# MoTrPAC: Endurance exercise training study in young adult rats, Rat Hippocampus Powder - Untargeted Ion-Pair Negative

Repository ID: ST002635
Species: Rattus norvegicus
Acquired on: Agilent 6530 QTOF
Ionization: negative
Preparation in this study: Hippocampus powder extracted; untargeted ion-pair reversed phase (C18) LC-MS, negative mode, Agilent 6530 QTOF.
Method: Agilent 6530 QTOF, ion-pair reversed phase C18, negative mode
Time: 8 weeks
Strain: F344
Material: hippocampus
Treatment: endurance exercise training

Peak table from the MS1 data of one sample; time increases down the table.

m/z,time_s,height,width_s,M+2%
966.001,265,1.1e3,45,-
498.173,266,2.3e3,10,-
365.135,268,1.9e3,10,-
194.907,272,9.2e2,19,-
199.852,278,1.8e3,14,-
216.854,278,1.3e3,27,-
527.094,279,1.5e3,7,-
442.083,280,1.1e3,6,-
504.039,281,1.1e3,9,-
509.122,281,9.9e2,11,-
141.017,281,9.7e2,31,-
337.025,281,9.6e2,7,-
102.976,282,2.4e3,37,-
662.030,282,9.6e2,9,-
164.071,282,9.2e2,10,-
118.926,283,2.0e3,10,-
1122.958,283,9.5e2,21,-
117.929,284,1.1e3,15,-
982.995,285,1.6e3,65,-
940.002,287,2.1e3,60,-
1079.941,287,1.9e3,67,-
620.137,291,1.0e3,18,-
645.090,292,2.0e3,15,-
975.207,293,3.2e3,10,-
652.179,293,2.0e3,12,-
627.017,293,1.6e3,16,-
569.104,294,3.3e3,15,-
634.155,294,1.4e3,13,-
383.114,294,1.1e3,8,-
603.040,295,1.6e3,13,-
997.189,295,1.6e3,10,-
130.945,296,2.3e3,7,-
976.211,296,1.6e3,10,-
657.949,296,1.2e3,9,-
660.054,296,1.1e3,17,-
117.929,303,9.8e2,9,-
216.855,306,1.3e3,16,-
425.081,308,1.6e3,12,-
1033.988,309,2.4e3,99,-
165.041,311,1.2e3,5,-
933.160,311,1.2e3,11,-
913.094,313,1.8e3,10,-
579.974,313,1.1e3,9,-
891.113,314,3.3e3,10,-
544.979,314,3.0e3,13,-
560.993,314,1.1e3,12,-
549.036,314,1.0e3,9,-
557.987,315,1.8e3,12,-
543.023,315,1.2e3,15,-
543.019,316,1.7e3,12,-
966.001,316,1.3e3,47,-
134.895,317,1.6e3,4,-
467.035,317,1.4e3,11,-
217.003,318,1.7e3,14,-
529.925,318,1.5e3,40,-
531.917,318,1.2e3,11,-
201.960,319,1.1e3,13,-
159.940,319,1.1e3,20,-
779.120,320,1.1e3,7,-
1051.946,321,1.7e3,22,-
333.059,322,3.3e3,7,-
135.030,324,2.2e3,10,-
241.012,327,1.4e3,8,-
517.976,331,2.1e3,5,-
449.973,331,1.0e3,7,-
598.945,331,1.0e3,9,-
444.938,331,9.2e2,8,-
695.963,331,9.2e2,6,-
469.037,332,1.7e3,6,-
569.066,332,1.7e3,5,-
417.948,332,1.5e3,10,-
210.044,332,1.0e3,12,-
465.066,333,3.2e3,6,-
483.076,333,1.2e3,4,-
728.915,333,9.6e2,6,-
174.017,334,9.8e2,21,-
674.879,334,9.6e2,10,-
449.070,335,2.8e3,5,-
189.004,335,2.1e3,8,-
628.883,335,1.8e3,9,-
471.052,336,1.4e3,5,-
444.092,336,1.1e3,5,-
500.980,336,9.2e2,7,-
596.944,337,3.5e3,11,-
630.899,337,2.1e3,8,-
828.916,337,1.3e3,9,-
794.958,337,1.1e3,15,-
632.913,338,2.7e3,7,-
808.943,338,2.7e3,6,-
826.901,338,1.3e3,7,-
117.020,338,9.7e2,10,-
830.925,339,2.4e3,8,-
422.927,339,1.9e3,13,-
403.970,339,1.6e3,6,-
565.038,339,1.4e3,7,-
373.039,339,1.3e3,12,-
401.954,340,2.1e3,8,-
115.004,340,1.7e3,9,-
895.983,340,1.6e3,9,-
721.965,340,1.5e3,9,-
